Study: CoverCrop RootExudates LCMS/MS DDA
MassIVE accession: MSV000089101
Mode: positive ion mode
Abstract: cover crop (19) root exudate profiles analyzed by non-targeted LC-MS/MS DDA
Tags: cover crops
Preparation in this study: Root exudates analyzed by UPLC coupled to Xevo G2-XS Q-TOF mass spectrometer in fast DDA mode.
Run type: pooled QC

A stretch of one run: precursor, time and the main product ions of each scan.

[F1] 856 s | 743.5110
> 20 %: m/z 247.8212, 276.1923, 431.1784, 496.3358, 524.3671, 603.9317, 621.4078, 685.4857, 726.7327, 738.5397

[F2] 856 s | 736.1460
≤ 20 %: m/z 157.1330, 173.1481, 179.0956, 324.0567, 381.2422, 557.2978, 603.4092, 610.9240, 690.3896
> 20 %: m/z 736.1505

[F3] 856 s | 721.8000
≤ 20 %: m/z 258.1890, 283.2702, 315.2609, 391.2241, 593.3714, 623.5529, 678.5642, 684.5402
> 20 %: m/z 663.6788, 721.7994

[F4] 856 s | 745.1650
≤ 20 %: m/z 177.1205, 236.1554, 267.1187, 395.2711, 461.7936, 563.0157, 599.4293, 606.9146, 707.5987
> 20 %: m/z 745.1647

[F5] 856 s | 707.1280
> 20 %: m/z 158.0581, 255.2369, 284.2620, 419.3864, 452.3316, 607.3865, 644.4893, 663.4570, 664.4512, 688.6419

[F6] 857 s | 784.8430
> 20 %: m/z 227.1275, 255.1622, 309.1470, 418.2238, 507.3973, 513.2152, 574.4524, 600.9395, 641.4549, 718.4840

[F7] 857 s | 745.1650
≤ 20 %: m/z 177.1254, 302.1575, 339.0859, 442.9386, 449.1535, 488.3257, 596.3666, 676.7046, 717.4621
> 20 %: m/z 745.1673

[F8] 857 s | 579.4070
> 20 %: m/z 115.9634, 147.0668, 285.1796, 322.1664, 355.2239, 392.9236, 404.2488, 533.4569, 553.3175, 563.5274

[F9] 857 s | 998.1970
≤ 20 %: m/z 388.4569, 417.3078, 471.1444, 579.4050, 592.3589, 616.0292, 740.0740, 907.1746, 957.0618
> 20 %: m/z 998.1882

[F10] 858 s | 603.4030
> 20 %: m/z 175.1259, 199.1456, 239.1281, 314.2060, 376.1043, 454.2870, 455.3008, 487.2920, 490.4233, 518.4821

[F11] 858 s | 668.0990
≤ 20 %: m/z 255.2464, 290.2162, 291.2151, 355.0678, 367.2407, 415.4480
> 20 %: m/z 100.1147, 174.1351, 193.1540, 668.0995

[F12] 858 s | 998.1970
≤ 20 %: m/z 71.0892, 229.1210, 494.9316, 518.3766, 591.4769, 740.5241, 786.9095, 817.6182, 907.0537
> 20 %: m/z 998.2079

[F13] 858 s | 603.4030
> 20 %: m/z 117.0926, 265.2125, 325.2783, 368.1627, 402.7709, 490.3145, 496.8346, 541.5018, 562.4398, 603.3972

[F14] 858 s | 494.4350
≤ 20 %: m/z 80.0605, 86.0622, 114.0509, 115.0369, 115.0528, 172.0553, 252.1920, 439.2017
> 20 %: m/z 114.0586, 196.1352

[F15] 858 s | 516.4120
> 20 %: m/z 107.0894, 185.0979, 208.0987, 310.0391, 432.2135, 435.3683, 474.4397, 475.4116, 476.4071

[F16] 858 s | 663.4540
> 20 %: m/z 215.1458, 245.0841, 269.2579, 311.2093, 452.9617, 543.3724, 551.3432, 551.3564, 607.3998, 646.5182

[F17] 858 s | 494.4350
≤ 20 %: m/z 83.0841, 83.0879, 96.0479, 99.1149, 114.0625, 115.0401, 350.2888, 454.3837
> 20 %: m/z 114.0557, 196.1336

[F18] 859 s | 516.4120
> 20 %: m/z 135.1160, 187.0026, 187.1416, 239.1874, 298.9270, 475.3869, 516.4088

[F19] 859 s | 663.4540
> 20 %: m/z 108.0879, 115.0745, 264.1897, 335.2518, 495.2652, 495.2866, 496.2588, 551.3398, 552.3380, 607.4198

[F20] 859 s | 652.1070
> 20 %: m/z 147.0772, 207.0296, 302.2229, 393.2486, 400.9969, 417.0451, 431.7952, 525.8561, 529.9243, 606.4118

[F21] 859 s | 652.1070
> 20 %: m/z 147.0649, 190.1685, 221.0921, 243.7404, 263.1930, 334.2199, 361.7068, 381.1696, 429.2894, 591.4008

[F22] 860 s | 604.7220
> 20 %: m/z 185.1295, 245.0999, 257.1335, 277.2226, 411.3342, 416.1341, 496.5096, 586.0417, 587.4683, 588.4532

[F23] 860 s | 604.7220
> 20 %: m/z 195.1206, 210.1097, 214.1435, 221.9378, 287.1332, 364.3711, 436.2068, 455.0034, 527.4794, 544.6862

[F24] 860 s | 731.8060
> 20 %: m/z 124.0870, 153.0904, 181.0850, 239.1359, 257.1400, 409.2733, 563.3848, 615.0468, 674.5159, 713.7198

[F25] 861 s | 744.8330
≤ 20 %: m/z 175.1337, 215.1217, 231.1328, 251.1658, 319.2296, 353.7131, 568.8419, 663.9600, 716.7952
> 20 %: m/z 744.8397

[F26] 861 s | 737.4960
≤ 20 %: m/z 272.2087, 311.6865, 312.7697, 489.3234, 490.3416, 554.8781, 689.4654, 699.4812, 707.4727
> 20 %: m/z 737.4901

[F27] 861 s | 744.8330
≤ 20 %: m/z 275.1624, 341.2805, 372.1239, 425.0916, 477.2779, 573.5157, 670.3944, 726.9360
> 20 %: m/z 418.2594, 744.8304

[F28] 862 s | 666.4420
> 20 %: m/z 101.0624, 186.1293, 269.0136, 272.2108, 329.2453, 410.7589, 438.7794, 467.3050, 608.4428, 621.4020

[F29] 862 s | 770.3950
≤ 20 %: m/z 118.0959, 119.9535, 169.1164, 412.2477, 725.4330, 756.7514
> 20 %: m/z 283.2521, 283.2630, 392.4397, 725.4561

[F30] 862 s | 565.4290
> 20 %: m/z 167.1460, 282.1534, 291.6888, 327.3142, 357.1540, 414.1350, 443.7938, 443.8176, 520.3382, 522.1642
